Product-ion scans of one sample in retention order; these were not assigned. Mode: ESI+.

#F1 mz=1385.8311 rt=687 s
461.2873/111
479.2979/89
501.3186/42
581.3807/41
675.4077/430
693.4180/999

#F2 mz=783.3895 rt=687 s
218.0721/96
259.0919/44
299.1585/60
479.2986/44
495.2705/210
513.2799/220
517.2491/54
535.2625/167
697.3849/88
715.4003/999
737.3832/584

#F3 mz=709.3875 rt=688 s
477.2619/31
673.3757/19
691.3829/451
709.3918/999

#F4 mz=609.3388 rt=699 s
64.9781/117
78.9644/50
90.9769/72
174.1714/59
241.8810/62
303.3362/88
542.7902/53
546.0751/54
609.3380/999

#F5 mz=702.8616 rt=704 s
90.9772/734
158.9642/562
226.9516/999
362.9271/54

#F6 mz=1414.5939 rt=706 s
295.0454/98
296.0522/93
303.3256/41
417.1180/67
418.1236/43
446.1222/60
460.1379/48
488.1294/82
546.1721/101
547.1758/52
572.2261/174
573.2313/135
632.2473/74
658.2621/435
659.2656/270
660.2700/66
718.2832/999
719.2872/636

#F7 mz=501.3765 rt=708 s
61.9522/44
72.9324/43
75.9053/35
90.9771/104
161.0181/83
172.9416/45
214.8344/52
216.9444/101
216.9704/196
303.3212/81
347.0012/51
501.3777/999

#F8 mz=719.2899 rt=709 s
179.1041/70
181.0839/56
207.0993/98
217.0548/67
280.0339/73
295.0451/210
296.0525/336
417.1172/162
418.1243/129
445.1170/67
446.1198/180
447.1243/80
475.1614/73
489.1344/58
504.1617/114
547.1761/81
573.2324/446
574.2408/999
633.2521/137
659.2667/455
660.2780/873
719.2871/519

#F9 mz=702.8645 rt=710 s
90.9772/718
158.9642/662
217.8865/48
226.9516/999
362.9262/51

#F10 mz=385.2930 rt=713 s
73.9557/35
74.0967/39
216.8732/262
303.3371/105
385.2929/999

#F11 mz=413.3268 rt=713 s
217.7838/144
217.8095/178
228.8055/49
303.3156/79
341.2746/55
392.8272/57
413.3283/999

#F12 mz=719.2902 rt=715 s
179.1048/53
181.0839/78
207.0995/81
217.0334/101
280.0348/71
295.0456/206
296.0524/292
417.1167/144
418.1234/114
446.1191/165
447.1263/96
475.1600/71
489.1370/54
504.1624/107
547.1750/78
573.2330/457
574.2414/999
627.2383/55
633.2494/158
659.2666/412
660.2778/787
719.2874/450

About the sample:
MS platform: Q Exactive HF
Preparation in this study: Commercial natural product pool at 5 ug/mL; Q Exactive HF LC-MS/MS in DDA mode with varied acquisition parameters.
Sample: method: DDA, MS2 resolution 15K; dose: 5 ug/mL; material: commercial natural products pool
Study: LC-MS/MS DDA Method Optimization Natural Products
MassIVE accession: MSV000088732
